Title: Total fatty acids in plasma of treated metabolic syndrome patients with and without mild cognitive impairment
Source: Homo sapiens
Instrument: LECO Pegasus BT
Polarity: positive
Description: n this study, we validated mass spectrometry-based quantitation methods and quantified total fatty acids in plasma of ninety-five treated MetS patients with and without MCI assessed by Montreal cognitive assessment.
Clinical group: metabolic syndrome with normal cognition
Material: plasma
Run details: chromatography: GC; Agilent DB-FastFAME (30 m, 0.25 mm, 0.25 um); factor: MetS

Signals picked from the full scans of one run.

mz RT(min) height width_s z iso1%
69.070 13.63 4.6e4 17 - -
83.086 13.63 3.0e4 17 - -
79.054 14.88 1.6e3 39 - -
